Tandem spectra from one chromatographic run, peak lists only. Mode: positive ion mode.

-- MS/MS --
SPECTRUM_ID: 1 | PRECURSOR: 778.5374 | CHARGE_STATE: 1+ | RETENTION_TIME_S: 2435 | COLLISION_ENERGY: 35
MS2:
500.2793:100%
518.2841:83%
666.5583:32%
715.4373:32%
511.6995:22%
387.7845:17%
665.3137:17%
734.5875:15%
516.9802:10%
442.0646:10%
327.1235:7%
598.3085:7%
760.7336:6%
718.5801:5%
250.9243:5%
371.0272:5%
606.3651:4%
561.4753:3%

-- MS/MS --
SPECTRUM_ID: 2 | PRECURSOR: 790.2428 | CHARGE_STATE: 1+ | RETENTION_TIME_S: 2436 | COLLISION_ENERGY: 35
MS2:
375.9492:100%
308.0084:38%
553.5411:14%
558.5777:9%
677.4557:5%
595.2480:5%
771.2359:5%
554.2394:4%
729.7000:4%
604.3629:3%
678.4332:3%
692.4504:2%
743.5284:2%
757.1558:2%
724.7910:2%
441.1360:2%
543.2355:2%
562.1691:2%
696.3996:2%
661.3566:2%
627.2589:2%
633.4857:2%
761.5790:2%
266.0792:2%
648.2270:2%
267.1045:1%
753.4048:1%
383.2319:1%

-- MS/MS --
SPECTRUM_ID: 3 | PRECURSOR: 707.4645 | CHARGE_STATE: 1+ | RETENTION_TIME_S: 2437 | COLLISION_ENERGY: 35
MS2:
595.5406:100%
539.3434:4%
613.6815:4%
609.5005:3%
577.6849:3%
503.6613:3%
613.0692:2%
521.5879:2%
689.5356:2%
675.3011:2%
597.5434:2%
317.3398:2%
573.7162:1%
409.3607:1%
671.3376:1%
588.4746:1%
559.6628:1%
429.0898:1%
618.5281:1%
352.0017:1%
499.2642:1%

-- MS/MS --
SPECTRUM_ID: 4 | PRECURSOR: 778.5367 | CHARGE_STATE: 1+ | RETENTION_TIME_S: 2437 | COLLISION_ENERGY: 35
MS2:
500.3600:100%
518.3696:78%
760.0481:35%
593.5195:23%
666.5084:19%
595.4208:15%
665.4260:13%
615.6126:12%
680.6764:10%
431.2556:10%
587.6518:7%
389.1359:6%
716.5315:5%
616.4495:5%
442.2460:4%
429.0296:4%
301.2075:3%
441.4102:3%

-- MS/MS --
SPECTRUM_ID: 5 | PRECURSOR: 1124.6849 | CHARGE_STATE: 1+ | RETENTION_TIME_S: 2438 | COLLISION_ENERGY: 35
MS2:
1065.6790:100%
1066.6425:99%
1106.7192:27%
1105.6951:23%
995.6742:7%
994.5686:7%
1095.8234:4%
1038.7697:4%
1037.7529:4%
1096.7542:3%
898.5144:2%
864.6516:2%
899.6095:2%
863.5856:2%
949.5402:2%
1062.6693:2%
1067.5872:1%
948.5846:1%
911.6150:1%
966.4705:1%
881.6125:1%

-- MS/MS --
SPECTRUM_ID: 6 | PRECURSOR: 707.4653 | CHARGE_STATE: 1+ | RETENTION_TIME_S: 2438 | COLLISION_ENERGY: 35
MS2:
595.4360:100%
613.6020:8%
577.5114:4%
521.5049:3%
539.4343:3%
609.5131:2%
315.1057:2%
689.3544:2%
503.3250:1%
675.5827:1%
573.1693:1%
251.1666:1%
525.3233:1%
355.2590:1%
591.0676:1%
481.1249:1%

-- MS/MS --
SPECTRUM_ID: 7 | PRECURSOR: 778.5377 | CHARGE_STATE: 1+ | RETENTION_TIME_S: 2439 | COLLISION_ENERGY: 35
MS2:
500.3400:100%
518.1807:48%
759.1169:21%
595.5436:12%
760.1971:12%
714.0822:11%
666.3163:9%
502.5988:9%
615.6993:8%
704.1636:8%
416.0605:7%
554.8199:6%
621.4415:6%
732.2460:5%
613.5148:5%
760.8800:4%
242.8935:4%
647.5156:3%
485.5485:3%
441.2241:3%
518.8488:3%
665.3679:3%
330.0983:3%
680.4348:3%
311.9046:3%
746.3318:2%
536.4660:1%
249.0620:1%

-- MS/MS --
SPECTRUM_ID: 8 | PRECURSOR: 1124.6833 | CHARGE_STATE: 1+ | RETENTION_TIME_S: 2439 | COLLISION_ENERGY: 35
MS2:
1066.6465:100%
1065.6932:98%
1106.7012:25%
1105.7004:23%
994.5778:7%
995.6123:6%
1038.6957:4%
1037.6748:4%
1096.7371:4%
1095.6421:4%
863.5582:3%
864.5767:2%
1067.5868:2%
898.6062:2%
949.6007:1%
1062.8101:1%
881.5790:1%
1061.6675:1%

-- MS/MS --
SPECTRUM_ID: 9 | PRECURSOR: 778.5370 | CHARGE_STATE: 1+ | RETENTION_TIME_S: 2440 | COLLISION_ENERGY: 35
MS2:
500.3218:100%
518.2885:74%
760.5129:49%
650.3544:34%
720.4857:25%
742.8293:10%
536.5602:10%
665.1211:8%
647.3387:8%
339.2126:7%
491.3204:7%
641.4780:6%
666.3686:5%
678.4075:5%
446.9498:4%

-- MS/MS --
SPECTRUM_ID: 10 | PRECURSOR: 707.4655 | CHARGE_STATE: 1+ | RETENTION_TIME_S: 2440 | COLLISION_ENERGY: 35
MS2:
595.5341:100%
521.5495:3%
689.3335:3%
613.4516:3%
539.3748:2%
577.5270:2%
609.4380:2%
559.3839:2%
429.0930:1%
503.5449:1%
675.4533:1%
618.4485:1%

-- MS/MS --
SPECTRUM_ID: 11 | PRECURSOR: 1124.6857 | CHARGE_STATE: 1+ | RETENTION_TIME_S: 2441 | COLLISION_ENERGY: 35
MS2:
1066.6652:100%
1065.6697:96%
1106.6619:26%
1105.6324:22%
994.6135:7%
995.6616:6%
1096.6226:5%
1095.6564:4%
1038.5946:3%
1037.6869:3%
863.5262:2%
864.5410:2%
1067.5265:2%
898.4348:2%
899.5734:1%
1062.7659:1%

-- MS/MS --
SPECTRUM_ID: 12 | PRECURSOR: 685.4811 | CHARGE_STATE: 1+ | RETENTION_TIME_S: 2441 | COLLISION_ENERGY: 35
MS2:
667.2078:100%
573.4081:74%
477.9858:62%
587.4282:38%
658.3975:27%
624.1006:26%
409.1569:24%
405.1718:23%
488.3262:21%
329.2001:20%
493.2255:18%
657.5496:16%
572.4697:15%
620.5172:15%
323.6762:14%
583.3149:13%
569.2477:12%
598.0168:12%
393.2807:12%
638.4604:11%
391.8466:11%
223.0109:11%
626.4988:11%
323.0385:10%
648.6225:9%
639.5438:8%
544.2502:8%
502.8120:8%

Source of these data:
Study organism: Brassica oleracea var. capitata
Instrument: LTQ-FT (Thermo Fisher Scientific)
This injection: organism: Brassica oleracea var. capitata; cultivar: Kinkei201gou; tissue: leaf
Project: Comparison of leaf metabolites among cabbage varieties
